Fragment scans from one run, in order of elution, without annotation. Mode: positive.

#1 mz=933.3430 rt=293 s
above 15% of base peak: m/z 619.2256,451.0368,197.0122,371.0792,149.0600,469.0479,267.0543,215.0229,327.0565
below 15%: m/z 285.0648,389.0916,223.0278,347.0110,345.0652,105.0338,353.2000,309.0411,787.5701

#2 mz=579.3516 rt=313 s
above 15% of base peak: m/z 579.3514,109.1012,59.0496
below 15%: m/z 89.0596,125.0960,91.9066,95.0858,81.0701,95.0492,335.2195,133.0859,121.1012,86.0602,71.0860,381.3151,536.4135,57.0705,227.1279

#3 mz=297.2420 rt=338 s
above 15% of base peak: m/z 169.1224,297.2403,81.0701,95.0856,109.1012,279.2321,67.0546,57.0704,123.1168,127.1118
below 15%: m/z 135.1168,121.1012,69.0703,107.0856,93.0699,183.1380,155.1432,83.0857

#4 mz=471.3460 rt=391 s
above 15% of base peak: m/z 453.3348,411.3261,407.3301,95.0857,109.1013,449.4845,130.0308,125.8890,259.2041,133.0661,135.1164,81.0700

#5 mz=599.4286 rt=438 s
above 15% of base peak: m/z 599.4288,59.0497
below 15%: m/z 117.0913,216.2714,57.0341

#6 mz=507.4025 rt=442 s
above 15% of base peak: m/z 223.1307,507.4004
below 15%: m/z 91.9017,387.4228,161.1143,461.9818,128.8298,132.0512,68.0344

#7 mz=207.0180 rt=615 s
above 15% of base peak: m/z 115.9642,133.9748,184.0018
below 15%: m/z 165.9912,156.9909,116.9720,142.9751,138.9800,207.0179,102.9563,74.9376

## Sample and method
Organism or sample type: Homo sapiens
Instrument: Q Exactive
Preparation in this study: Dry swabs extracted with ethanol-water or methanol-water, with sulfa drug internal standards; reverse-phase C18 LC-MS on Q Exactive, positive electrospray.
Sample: clinical group: Staphylococcus aureus device infection; time: day 1; treatment: bacteriophage therapy with antibiotics; method: C18 reverse phase, positive ESI, Q Exactive; material: saliva swab; extract: methanol-water (4:1)
Project: Bacteriophage
Tags: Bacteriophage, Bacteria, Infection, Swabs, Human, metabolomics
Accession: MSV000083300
